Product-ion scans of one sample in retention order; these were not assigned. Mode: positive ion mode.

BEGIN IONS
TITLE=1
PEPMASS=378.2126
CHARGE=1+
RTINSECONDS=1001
85.095 8
95.111 14
97.093 32
99.017 45
101.128 17
109.047 10
111.114 23
113.090 25
114.972 38
123.100 22
125.113 9
131.113 7
139.149 9
141.009 25
156.990 44
181.023 8
231.150 8
248.215 32
315.270 11
317.727 9
318.336 25
320.178 7
334.169 9
342.252 23
343.219 25
359.383 19
360.312 100
361.166 80
END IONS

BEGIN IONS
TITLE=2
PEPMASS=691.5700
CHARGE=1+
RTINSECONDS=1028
184.074 100
185.077 27
186.078 11
END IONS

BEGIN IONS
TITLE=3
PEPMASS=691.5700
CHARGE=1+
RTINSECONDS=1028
184.060 100
185.046 27
186.055 8
592.554 7
593.542 9
672.558 5
673.539 11
END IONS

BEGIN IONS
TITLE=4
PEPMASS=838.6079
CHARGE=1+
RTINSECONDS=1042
653.671 100
778.661 10
780.712 19
END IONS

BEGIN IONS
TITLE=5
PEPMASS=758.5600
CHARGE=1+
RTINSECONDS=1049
184.060 100
185.042 21
186.023 4
END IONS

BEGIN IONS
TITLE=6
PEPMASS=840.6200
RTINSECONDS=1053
502.474 7
657.548 4
781.606 12
782.657 100
END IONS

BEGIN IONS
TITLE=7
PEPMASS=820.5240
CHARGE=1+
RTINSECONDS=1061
162.956 100
184.074 19
319.195 6
599.505 19
761.451 53
820.521 23
END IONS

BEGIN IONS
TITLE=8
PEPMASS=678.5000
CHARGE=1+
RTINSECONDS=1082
133.086 6
184.074 57
209.190 5
311.295 7
323.259 5
407.158 5
535.471 10
536.478 10
537.480 100
678.498 5
END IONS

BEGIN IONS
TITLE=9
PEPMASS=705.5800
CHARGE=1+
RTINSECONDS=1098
184.074 100
185.077 25
186.078 11
END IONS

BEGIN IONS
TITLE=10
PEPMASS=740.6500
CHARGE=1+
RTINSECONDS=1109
184.046 100
185.078 26
186.042 8
599.528 9
710.847 10
722.721 14
END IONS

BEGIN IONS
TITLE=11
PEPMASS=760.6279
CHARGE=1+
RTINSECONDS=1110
146.982 11
184.074 13
577.564 100
578.568 11
701.557 49
702.562 6
END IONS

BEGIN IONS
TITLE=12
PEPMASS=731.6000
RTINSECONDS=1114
184.043 100
185.045 31
186.057 14
713.632 19
END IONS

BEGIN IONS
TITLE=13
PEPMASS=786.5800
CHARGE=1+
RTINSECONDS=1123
184.074 100
185.077 38
186.078 37
187.081 7
645.487 5
END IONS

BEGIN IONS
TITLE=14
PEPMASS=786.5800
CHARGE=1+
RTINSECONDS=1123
184.087 100
185.037 43
186.049 34
187.041 5
645.519 14
743.519 16
END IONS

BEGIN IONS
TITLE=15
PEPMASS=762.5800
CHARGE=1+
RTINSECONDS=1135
125.000 4
184.074 100
185.077 42
186.078 43
187.081 10
END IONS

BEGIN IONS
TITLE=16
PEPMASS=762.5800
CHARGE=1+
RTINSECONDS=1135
184.075 100
185.068 47
186.054 55
187.054 12
END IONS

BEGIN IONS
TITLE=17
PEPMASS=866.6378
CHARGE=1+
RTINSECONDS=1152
502.376 36
504.387 18
584.423 16
681.575 8
781.721 14
806.680 65
807.783 22
808.742 100
END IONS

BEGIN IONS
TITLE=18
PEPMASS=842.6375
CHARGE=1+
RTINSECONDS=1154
146.982 34
184.074 82
637.520 18
659.502 100
783.503 10
END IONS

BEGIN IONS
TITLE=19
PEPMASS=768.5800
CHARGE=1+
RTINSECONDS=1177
184.088 100
185.033 18
527.399 8
END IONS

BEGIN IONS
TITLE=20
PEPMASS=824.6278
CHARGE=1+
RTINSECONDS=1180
764.611 10
765.632 100
766.672 28
806.578 4
END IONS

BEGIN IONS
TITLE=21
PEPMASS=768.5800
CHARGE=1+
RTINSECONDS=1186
184.074 100
185.044 21
186.056 5
527.349 9
709.569 6
END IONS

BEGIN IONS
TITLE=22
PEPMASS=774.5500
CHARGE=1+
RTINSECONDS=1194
184.068 100
185.058 21
186.088 5
385.281 8
390.320 25
756.662 6
END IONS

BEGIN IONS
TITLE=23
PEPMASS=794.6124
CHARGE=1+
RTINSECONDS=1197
184.061 60
611.633 16
734.888 9
735.618 100
END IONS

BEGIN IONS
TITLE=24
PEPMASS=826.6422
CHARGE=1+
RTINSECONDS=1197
184.096 11
279.124 10
280.079 6
285.245 6
462.334 23
464.450 32
492.542 4
502.579 6
556.570 4
601.651 14
602.630 10
628.090 4
641.551 8
643.437 8
667.454 4
686.527 5
754.377 5
764.771 5
765.628 13
766.738 18
767.616 100
768.563 66
777.762 7
791.540 7
796.614 14
797.477 5
808.654 21
809.627 16
END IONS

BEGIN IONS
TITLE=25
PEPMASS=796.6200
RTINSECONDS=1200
184.106 100
185.010 16
612.602 5
736.616 26
737.588 8
END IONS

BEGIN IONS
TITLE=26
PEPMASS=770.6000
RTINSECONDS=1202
184.089 100
185.048 21
186.026 5
END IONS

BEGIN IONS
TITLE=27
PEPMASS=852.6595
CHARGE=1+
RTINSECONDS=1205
184.167 5
279.188 5
283.308 11
464.408 14
488.236 8
490.368 22
517.731 5
551.510 8
584.498 5
596.572 5
669.629 11
710.474 5
711.403 12
717.694 5
735.750 55
767.688 9
792.454 19
793.685 77
794.613 100
796.743 5
814.692 5
817.822 8
820.662 6
822.459 6
832.602 21
833.723 8
834.678 20
835.630 13
END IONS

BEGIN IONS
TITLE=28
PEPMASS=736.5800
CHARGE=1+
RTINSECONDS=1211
184.074 100
185.077 26
186.078 11
END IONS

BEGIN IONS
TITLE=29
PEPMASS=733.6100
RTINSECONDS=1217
184.074 100
185.077 26
186.078 10
END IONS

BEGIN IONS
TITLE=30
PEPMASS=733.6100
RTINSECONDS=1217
184.083 100
185.155 26
186.060 10
715.716 14
END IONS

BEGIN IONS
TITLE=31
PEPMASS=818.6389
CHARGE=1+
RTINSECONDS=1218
184.061 31
690.337 4
758.608 8
759.620 54
760.663 100
801.674 6
END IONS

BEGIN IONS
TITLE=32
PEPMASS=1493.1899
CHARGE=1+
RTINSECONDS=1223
731.661 38
732.663 47
733.640 19
760.669 45
761.648 64
762.646 25
774.612 5
775.666 8
943.720 58
944.712 100
945.703 49
END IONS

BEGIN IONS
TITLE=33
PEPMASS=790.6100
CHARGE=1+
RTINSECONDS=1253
184.074 100
185.077 37
186.078 39
187.081 8
END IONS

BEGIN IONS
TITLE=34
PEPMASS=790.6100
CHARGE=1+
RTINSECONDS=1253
184.068 100
185.059 43
186.048 38
187.047 7
END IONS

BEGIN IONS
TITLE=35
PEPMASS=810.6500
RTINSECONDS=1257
146.982 22
184.074 100
185.077 4
604.539 9
625.518 5
626.522 29
627.525 12
750.515 20
751.517 9
END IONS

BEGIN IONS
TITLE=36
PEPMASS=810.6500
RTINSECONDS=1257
184.033 21
626.576 13
627.541 5
749.679 10
750.592 100
751.542 38
END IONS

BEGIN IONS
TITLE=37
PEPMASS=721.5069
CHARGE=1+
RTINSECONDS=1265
184.053 100
185.157 22
186.065 9
445.129 4
463.483 5
491.221 5
575.511 10
591.470 12
596.695 10
597.562 14
659.272 4
661.468 6
663.536 13
678.648 6
704.659 15
END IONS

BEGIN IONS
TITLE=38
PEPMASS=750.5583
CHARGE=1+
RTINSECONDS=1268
184.088 100
185.018 16
364.374 8
387.354 5
390.321 8
392.338 6
625.604 60
626.598 50
651.654 7
663.514 14
706.444 5
707.494 5
732.713 4
END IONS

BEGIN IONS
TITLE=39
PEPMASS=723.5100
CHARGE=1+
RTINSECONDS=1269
184.079 15
185.193 4
186.108 7
576.510 11
577.614 7
593.373 7
597.546 4
598.548 23
599.512 50
607.459 8
608.473 10
625.548 31
635.460 7
647.061 7
663.535 42
664.450 100
705.495 38
706.597 30
END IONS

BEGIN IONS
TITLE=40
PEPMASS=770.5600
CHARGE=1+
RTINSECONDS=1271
146.982 23
184.074 100
565.520 12
586.547 4
587.500 12
629.543 6
END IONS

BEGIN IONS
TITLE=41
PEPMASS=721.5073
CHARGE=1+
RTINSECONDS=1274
184.074 100
185.077 25
186.078 15
END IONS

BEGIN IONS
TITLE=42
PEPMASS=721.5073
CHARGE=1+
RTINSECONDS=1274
184.062 100
185.035 26
186.101 14
END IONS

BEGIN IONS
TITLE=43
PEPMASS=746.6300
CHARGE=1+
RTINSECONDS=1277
184.049 100
185.054 17
186.036 4
603.595 6
604.608 10
605.580 67
728.694 8
END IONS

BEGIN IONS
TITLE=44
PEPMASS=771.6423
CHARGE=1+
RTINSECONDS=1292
184.046 100
711.595 20
712.586 6
753.689 12
END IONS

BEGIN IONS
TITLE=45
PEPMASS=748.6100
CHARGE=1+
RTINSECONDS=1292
184.091 100
185.060 20
186.066 4
END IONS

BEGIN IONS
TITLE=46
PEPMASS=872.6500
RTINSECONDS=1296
184.054 100
464.414 5
490.530 9
689.655 5
811.740 5
812.709 35
813.670 42
855.712 4
END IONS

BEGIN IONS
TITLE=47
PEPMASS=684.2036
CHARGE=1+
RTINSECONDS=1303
147.066 7
149.045 29
167.056 5
207.033 7
221.085 45
223.064 7
225.044 31
239.095 16
267.000 8
281.052 18
285.010 20
299.062 15
341.019 100
355.071 73
359.029 87
400.986 17
418.996 5
429.090 42
475.005 8
END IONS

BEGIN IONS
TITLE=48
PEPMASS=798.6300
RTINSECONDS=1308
184.065 100
185.037 15
END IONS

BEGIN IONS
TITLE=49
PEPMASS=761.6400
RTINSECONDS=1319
184.046 100
185.048 26
186.104 9
742.780 4
743.751 17
END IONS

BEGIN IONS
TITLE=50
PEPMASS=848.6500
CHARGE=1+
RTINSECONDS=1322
184.031 100
789.656 13
790.722 11
810.713 6
END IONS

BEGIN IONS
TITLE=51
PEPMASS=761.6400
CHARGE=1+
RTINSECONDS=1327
184.061 100
185.047 28
186.087 11
742.826 5
743.711 18
761.644 17
END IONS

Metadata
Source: Homo sapiens
Instrument: LTQ Velos ETD
Material: blood plasma
Method: LC-MS/MS lipidomics, positive mode
Data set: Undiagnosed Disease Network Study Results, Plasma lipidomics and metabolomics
